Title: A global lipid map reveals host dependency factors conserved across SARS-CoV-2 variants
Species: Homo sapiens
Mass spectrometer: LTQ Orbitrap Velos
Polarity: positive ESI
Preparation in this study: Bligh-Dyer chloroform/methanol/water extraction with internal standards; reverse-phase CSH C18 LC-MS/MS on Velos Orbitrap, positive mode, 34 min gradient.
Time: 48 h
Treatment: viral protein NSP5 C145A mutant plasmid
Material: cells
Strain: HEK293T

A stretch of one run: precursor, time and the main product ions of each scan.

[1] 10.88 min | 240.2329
strong	155.0446 166.0762 180.2041 181.1988 183.1032 198.2108 207.2549 208.2672 222.1857 223.1810
weak	83.0893 110.0733 136.1180 139.0965 156.1033 164.1804 169.0499 192.2476

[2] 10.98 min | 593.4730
strong	268.2644 277.1635 295.1735 299.3065
weak	135.0808 164.1073 165.0375 167.0526 264.1842 277.1912 282.2799 431.3641 432.3717

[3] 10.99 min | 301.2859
strong	240.2327
weak	301.2858

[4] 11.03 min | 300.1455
strong	300.1453
weak	268.2642 269.2674 282.2467 282.2814 283.2858

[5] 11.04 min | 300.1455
strong	268.3033 282.3070
weak	215.0933 227.1480 269.2659 281.2833

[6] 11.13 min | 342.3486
strong	98.1262 117.8451 118.8539 118.9070 142.0878 160.7954 199.8803 201.0325 201.8575 271.9863 297.3026 322.9481 324.0053

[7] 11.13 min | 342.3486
strong	282.1153 283.2875 297.3316 310.2571 324.3875 325.4050
weak	90.0958 97.0938 135.0466 137.0981 162.1643 167.0422 184.0362 195.1273 201.0641 203.0590 283.9837 286.1042 287.1919 296.2941 298.3267 301.0336 306.2927 307.1345 311.2901 315.1995

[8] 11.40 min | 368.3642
strong	269.1861 283.3189 308.3279 350.4193 351.3431
weak	81.0241 88.1167 109.0713 166.1042 178.8642 187.1884 193.1035 200.1221 222.1751 248.9186 251.1592 258.1036 263.1499 268.3210 280.0510 292.2151 306.1976 311.2820 315.2017 326.2041 327.0551 340.3477 349.7582

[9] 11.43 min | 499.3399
strong	271.2755 338.2167 384.1824 411.3442 417.4157 423.5169 439.2036 441.4010 454.3874 455.6786 463.3662 481.5828 482.3885 490.8339
weak	144.1784 300.3237 329.2132 351.2904 379.2294 385.3086 399.4747 412.3879 425.2585 440.0152 442.3114 453.4212 461.1627 480.4945

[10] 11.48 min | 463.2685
strong	301.1605
weak	97.0255 107.0144 115.1531 127.9573 161.8241 184.0898 185.0974 204.1882 242.8135 302.1662 322.9640 351.1404

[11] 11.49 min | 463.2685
strong	301.1606 351.2515
weak	207.1431 302.3540 381.0564 403.3991 427.7288 444.5158 445.5164 446.2769 452.9244 454.3878 455.3142

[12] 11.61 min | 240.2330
strong	132.9662 181.2039 198.1046 222.2287
weak	72.0851 112.0517 139.0495 140.0998 153.1395 154.0371 223.2457

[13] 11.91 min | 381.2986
strong	380.3512 381.3010 381.3560
weak	380.2902 380.3105 381.1912 381.2054 381.2383 381.2595

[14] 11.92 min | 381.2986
strong	97.1353 257.2526 282.3384 294.0948 307.3112 323.2031 345.3937 362.4337 363.3969
weak	114.1462 123.1301 125.0215 137.1102 164.2083 193.1888 209.1628 233.1510 268.1782 281.2007 288.3476 289.3351 299.2426 305.2502 309.3733 315.2300 320.8968 353.6785 364.4178

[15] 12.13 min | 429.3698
strong	341.1245 345.1327 371.2314 397.4078 411.4021
weak	137.1045 191.0268 271.3167 273.2502 297.3151 313.2871 317.2805 319.0423 329.3965 341.9838 347.8272 351.3640 359.1576 366.2491 367.6667 369.3418 373.3489 379.4092 383.4366 387.2888 393.4829 398.4424 399.4289

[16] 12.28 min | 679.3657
strong	661.3188 662.4008
weak	177.0567 184.0231 234.9988 255.1280 265.1376 291.2688 309.3053 351.3447 377.1901 519.4849 534.9015 536.1144 538.5408 573.1172 597.1541 617.3851 618.4261 619.4404 635.3958 643.6038

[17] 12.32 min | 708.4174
strong	565.4553 567.6094 621.2356 690.6164 691.6249
weak	166.0060 182.0769 184.0889 233.1849 253.1247 277.2900 352.3624 404.2625 418.4268 448.2916 453.4669 465.2741 496.4111 536.6877 540.5402 541.6382 584.6507 597.6165 621.9805 623.3972 624.8379 626.1920 689.4486

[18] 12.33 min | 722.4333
strong	705.4875
weak	177.1380 184.0899 265.2212 291.2165 335.2452 353.2464 364.4176 366.4229 441.1954 579.2887 581.5522 661.5621 664.6285 703.5815 704.8756

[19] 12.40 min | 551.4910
strong	293.2599
weak	98.9701 150.8304 160.0096 208.2408 250.2036 274.2270 384.3158 436.1967 459.5107 498.2085

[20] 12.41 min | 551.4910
strong	475.4180 493.4140
weak	239.2308 474.4516 491.5250 494.4142 533.4936

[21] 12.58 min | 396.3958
strong	338.0501 360.3539 378.3472 379.3949
weak	106.1454 109.0820 111.0767 123.1149 124.1650 164.1144 175.1689 193.0679 212.2389 213.1848 257.9373 261.2682 265.0551 298.2629 314.2634 319.1073 322.1828 339.1048 349.1919 350.2679 354.3124 361.0888 364.2768 380.3688

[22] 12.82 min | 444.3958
strong	370.4111 426.2528 427.3347
weak	134.0464 157.1801 192.2075 194.1910 196.1322 197.0151 219.2166 253.2393 267.2376 272.2152 295.2310 300.9487 304.9183 310.1695 341.4180 356.3527 361.2029 363.1521 365.6828 371.2190 373.4093 383.3420 384.1110 386.3822 410.4370

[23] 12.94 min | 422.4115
strong	362.4097 363.3297 404.3810 405.3307
weak	125.1622 165.1892 176.1828 195.0904 196.1071 201.1323 210.1128 235.2593 240.2333 250.3050 260.2737 266.2507 285.2994 304.2017 306.0293 320.6758 336.9272 340.7404 359.3759 361.2753 367.3703 376.3959 387.4463 406.0137

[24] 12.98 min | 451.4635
strong	139.1700 165.1922 182.8230 311.2902 331.2881 361.1017 366.7970 380.9156 383.3909 393.1392 403.1201 407.6523 409.2155 415.4537 433.3054 434.2123 435.0999
weak	99.1253 129.0174 167.0035 171.1178 219.1927 268.3159 281.3160 354.3441 388.2781 405.4713 418.0133

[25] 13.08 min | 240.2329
strong	86.0659 150.1354 181.1257 194.2447 212.1115 223.1157
weak	58.0902 89.0098 100.1264 117.1094 122.1181 123.0456 132.8384 152.1373 157.9315 205.1731 207.2016 222.2526

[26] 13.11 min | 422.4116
strong	129.0894 305.2048 321.9910 338.3581 362.2579 364.2919 381.4279 390.4627 403.4869 404.4776 405.3960
weak	100.1034 113.1068 156.0909 200.1995 237.1850 239.2696 259.2919 269.1178 278.9975 308.2521 320.2738 321.2439 348.2415 363.0489 365.3124 378.2918

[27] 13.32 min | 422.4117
strong	151.1405 154.9034 211.0576 228.1837 240.1758 260.2721 264.3021 302.6765 315.3298 337.1935 341.0377 366.3901 405.4025 412.8296
weak	171.2039 182.9680 200.1881 288.0970 293.3015 335.4051 339.1916 339.8965 351.4031 352.4223 362.0998 363.3421 377.1728 392.6647

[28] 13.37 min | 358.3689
strong	268.3002 339.4107 340.3635 358.3657
weak	88.0090 114.0847 124.1418 210.2495 235.1161 269.3192 295.3481 297.3163 300.0956 301.3561 314.3215 316.1789 341.4163

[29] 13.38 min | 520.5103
strong	502.5049 503.4421 520.5075
weak	228.2109 229.1656 240.2932 252.2661 264.2337 280.1873 292.2948 310.3605 357.1626 386.3283 439.2326 460.0540 462.2013 504.4569 510.3722

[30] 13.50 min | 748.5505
strong	184.0017 476.2476 494.2864 504.3508 522.3066 730.5417 731.6003
weak	385.3144 392.3087 396.3397 463.4421 478.3294 480.3137 492.2248 493.4880 571.5715 572.6592 580.0448 589.5209 607.4803 676.6869 687.1311 690.7042 705.4842
